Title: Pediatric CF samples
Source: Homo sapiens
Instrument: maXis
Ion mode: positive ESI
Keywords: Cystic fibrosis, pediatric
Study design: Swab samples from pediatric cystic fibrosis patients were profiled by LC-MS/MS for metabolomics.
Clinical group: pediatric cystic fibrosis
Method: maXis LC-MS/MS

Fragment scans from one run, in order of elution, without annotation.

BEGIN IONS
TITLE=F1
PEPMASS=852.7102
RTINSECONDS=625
81.0782 47
157.1226 50
161.1160 54
186.1410 44
227.1269 60
261.1793 43
283.2632 999
284.2653 218
285.2687 70
307.2626 58
328.2881 48
337.0979 47
653.4870 54
757.5026 46
849.5764 62
849.7072 96
850.6805 68
852.7076 242
END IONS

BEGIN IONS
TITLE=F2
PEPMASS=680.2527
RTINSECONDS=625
283.2637 65
284.2695 46
337.1033 486
338.1039 92
365.1342 999
366.1376 208
END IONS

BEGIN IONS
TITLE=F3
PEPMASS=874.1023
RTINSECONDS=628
117.0916 271
157.1241 219
175.1303 319
186.1217 219
215.1459 474
233.1755 216
244.1663 202
273.1842 301
447.2922 233
505.3307 319
563.3699 193
621.4205 319
737.5057 195
871.1205 319
871.6264 581
872.1273 271
872.5892 196
874.1014 999
END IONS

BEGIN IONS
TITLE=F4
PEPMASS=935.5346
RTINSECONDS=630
307.2644 58
395.0206 265
396.0294 54
413.0347 287
414.0375 121
469.0993 238
470.0919 77
499.3691 61
525.1562 335
526.1675 89
581.2172 93
582.2231 76
711.3460 61
768.4154 66
841.4896 60
842.4965 103
933.6693 74
935.5325 999
END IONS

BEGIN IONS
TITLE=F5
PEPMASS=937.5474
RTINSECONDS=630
175.1116 14
191.1321 14
309.2792 17
395.0247 19
411.3582 13
413.0333 25
414.0355 28
469.1053 29
470.1131 16
471.1143 13
525.1694 16
526.1702 31
656.3003 14
767.4064 13
935.5320 306
935.6981 23
937.5463 999
END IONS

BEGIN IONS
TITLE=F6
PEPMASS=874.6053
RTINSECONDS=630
157.1231 323
175.1337 311
186.1237 371
215.1439 387
233.1723 311
244.1639 465
273.1871 251
447.2922 352
505.3322 330
563.3772 239
621.4180 299
679.4603 328
737.5005 239
871.1197 802
871.6259 506
872.1258 571
872.6274 297
874.6064 999
END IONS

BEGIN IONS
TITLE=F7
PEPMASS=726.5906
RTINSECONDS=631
199.1689 281
233.1738 150
389.2460 292
409.2722 157
409.7659 230
438.7816 157
447.2934 272
467.3050 285
467.8061 159
468.3108 151
505.3345 221
525.8487 145
554.3702 233
563.3773 279
622.4214 162
679.4601 281
723.5898 162
726.5903 999
END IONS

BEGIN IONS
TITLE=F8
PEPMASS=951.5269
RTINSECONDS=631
117.0910 130
167.1129 87
173.1163 80
221.1673 74
347.2196 77
443.4409 71
578.4514 101
732.5220 74
873.6009 218
874.1068 141
947.6164 96
947.6887 82
948.5673 83
948.7526 130
949.5358 316
949.7018 131
949.7428 132
951.5251 999
END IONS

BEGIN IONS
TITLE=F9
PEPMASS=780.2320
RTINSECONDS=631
108.0886 178
117.0908 440
157.1203 327
175.1335 571
177.1109 367
186.1221 232
233.1735 429
309.2793 175
325.2832 205
337.1034 999
351.2175 225
389.2597 300
447.2920 319
481.3693 183
505.3371 534
563.3772 475
679.4647 217
737.5010 446
END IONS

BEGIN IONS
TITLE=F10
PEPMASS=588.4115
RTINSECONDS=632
117.0906 818
157.1204 445
175.1329 549
186.1242 374
233.1755 310
307.1957 442
313.2000 509
317.1732 552
331.2023 469
389.2482 466
409.7735 350
447.2930 999
487.3248 317
495.3232 395
557.4179 280
561.3562 290
563.3790 992
586.4247 347
END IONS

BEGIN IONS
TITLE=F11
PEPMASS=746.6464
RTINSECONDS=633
123.1165 60
127.1459 58
239.1476 85
262.1299 41
291.2343 50
309.2791 999
310.2830 183
311.2906 207
335.2299 46
465.3787 68
742.5786 49
743.5477 102
744.5818 52
746.6484 125
END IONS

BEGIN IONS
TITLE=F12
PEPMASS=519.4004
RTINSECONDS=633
217.1197 40
218.1228 47
233.1159 114
235.1284 999
236.1337 87
517.3814 86
519.3967 208
END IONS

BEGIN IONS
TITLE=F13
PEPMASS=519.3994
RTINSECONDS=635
101.0589 42
235.1293 999
236.1327 126
255.2282 45
519.4005 264
END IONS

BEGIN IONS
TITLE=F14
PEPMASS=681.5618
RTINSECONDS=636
199.1676 214
243.0939 48
337.1043 470
338.1039 95
365.1353 999
366.1368 300
399.2831 49
679.5376 72
681.5618 349
END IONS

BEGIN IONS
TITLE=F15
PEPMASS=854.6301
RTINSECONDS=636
99.0812 73
117.0905 82
133.0924 63
233.1756 101
279.1833 86
283.2617 999
284.2709 138
291.2156 89
396.3802 69
505.3400 63
513.3826 63
795.5728 64
851.5725 128
851.7084 72
852.5737 108
852.6298 77
852.7114 216
854.6368 710
END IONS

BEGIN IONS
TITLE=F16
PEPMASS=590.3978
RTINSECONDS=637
175.1327 260
233.1740 254
307.1873 390
313.1999 184
387.2291 145
389.2534 366
409.2690 139
438.2852 227
447.2915 311
467.3056 152
503.3099 189
505.3336 269
525.3427 141
563.3748 449
587.4239 208
587.5419 457
588.5588 226
590.3958 999
END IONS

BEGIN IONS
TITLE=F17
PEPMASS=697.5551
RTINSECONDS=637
163.1503 83
203.1400 92
207.1367 77
261.1088 78
263.2571 65
289.0972 76
311.2975 69
325.1907 61
336.2650 63
357.2166 66
387.2487 198
414.3360 60
441.3284 70
629.4592 65
695.4792 80
695.5301 159
695.6454 82
697.5594 999
END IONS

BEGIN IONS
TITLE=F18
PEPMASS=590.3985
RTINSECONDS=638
117.0905 361
175.1326 280
233.1710 224
307.1879 546
319.1910 213
371.2409 205
389.2501 164
405.3527 151
438.2797 165
447.2930 519
496.3245 153
505.3345 179
519.4053 173
563.3787 294
587.5488 334
588.4368 262
588.5518 235
590.4016 999
END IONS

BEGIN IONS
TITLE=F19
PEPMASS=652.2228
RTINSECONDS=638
337.1040 999
338.1069 236
361.2331 48
END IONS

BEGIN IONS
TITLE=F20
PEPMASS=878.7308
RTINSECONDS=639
115.0750 92
117.0900 81
133.0834 56
175.1333 88
184.0765 54
233.1738 66
277.2175 51
309.2784 999
310.2805 246
563.4265 66
795.5531 51
873.6357 62
874.1157 82
874.6045 786
875.1016 443
875.6129 148
875.7053 57
878.7263 285
END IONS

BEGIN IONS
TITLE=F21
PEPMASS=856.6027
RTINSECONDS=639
115.0744 145
117.0862 100
157.1244 135
159.1366 98
175.1316 313
233.1746 326
261.1761 120
287.1890 132
365.1316 142
404.2884 96
852.7199 104
853.5765 163
853.6350 402
853.7410 156
854.1249 180
854.6301 999
854.7237 165
856.6021 426
END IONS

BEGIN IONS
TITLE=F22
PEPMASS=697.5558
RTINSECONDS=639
121.1009 93
133.0861 91
163.0707 82
179.1061 83
235.1020 77
261.1348 71
289.0961 69
309.2838 133
311.2870 71
387.2435 107
612.9178 74
629.4153 114
629.4580 131
694.4956 94
694.6011 73
695.4996 147
695.5588 121
697.5554 999
END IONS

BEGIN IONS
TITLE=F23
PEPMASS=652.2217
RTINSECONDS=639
337.1038 999
338.1045 183
END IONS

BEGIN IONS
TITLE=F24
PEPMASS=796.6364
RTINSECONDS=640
110.0681 56
115.0752 71
117.0934 70
123.0844 58
133.0832 56
149.0934 54
165.1082 50
184.0697 58
288.2129 62
309.2627 61
310.2808 55
311.2892 124
312.2834 51
478.3086 53
793.5152 59
794.5869 55
794.6323 56
796.6309 999
END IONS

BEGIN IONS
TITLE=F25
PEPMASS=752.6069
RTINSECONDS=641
109.0643 62
157.1197 70
167.1148 71
233.0863 60
243.1361 60
251.2023 63
253.2063 82
309.2864 75
310.2772 68
311.2908 148
435.3710 60
507.2990 64
748.5862 62
749.5840 84
750.5028 99
750.5856 73
750.6354 77
752.6066 999
END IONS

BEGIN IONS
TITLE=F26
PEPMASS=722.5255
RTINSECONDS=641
115.0752 129
117.0900 249
157.1213 155
166.1288 93
175.1316 318
186.1233 115
215.1462 110
233.1732 329
273.1830 117
283.2617 999
284.2671 275
389.2494 119
447.2909 174
505.3327 154
563.3728 137
621.4149 121
679.4606 168
720.6335 469
END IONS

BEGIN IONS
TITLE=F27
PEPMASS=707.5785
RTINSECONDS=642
227.2042 58
310.2757 41
311.2986 75
365.1362 999
366.1337 152
704.5114 44
704.5667 45
705.5064 62
705.5554 76
707.5810 475
END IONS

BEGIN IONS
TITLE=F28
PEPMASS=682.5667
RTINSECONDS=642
199.1669 154
261.1108 56
337.1047 480
338.1061 170
339.1162 46
365.1356 999
366.1399 449
369.2464 55
399.2029 45
401.2231 86
679.4443 43
679.5499 73
680.5352 87
682.5632 378
END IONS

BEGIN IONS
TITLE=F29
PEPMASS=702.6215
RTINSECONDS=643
100.1125 40
205.1907 60
209.1108 49
239.1443 55
247.1612 49
309.2777 999
310.2807 249
311.2933 131
337.1032 49
365.1342 161
387.2479 48
417.2282 107
418.2272 96
657.4653 46
699.5506 126
700.4779 56
700.5521 70
702.6187 41
END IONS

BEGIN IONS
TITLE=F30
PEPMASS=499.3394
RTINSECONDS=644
81.0673 109
89.0602 96
102.0879 79
109.0669 103
121.0662 90
125.0946 79
153.0895 71
162.9807 76
214.1544 73
215.1029 400
216.1058 116
237.1102 77
243.1349 268
355.1790 65
365.1397 74
443.4309 81
496.3997 85
499.3394 999
END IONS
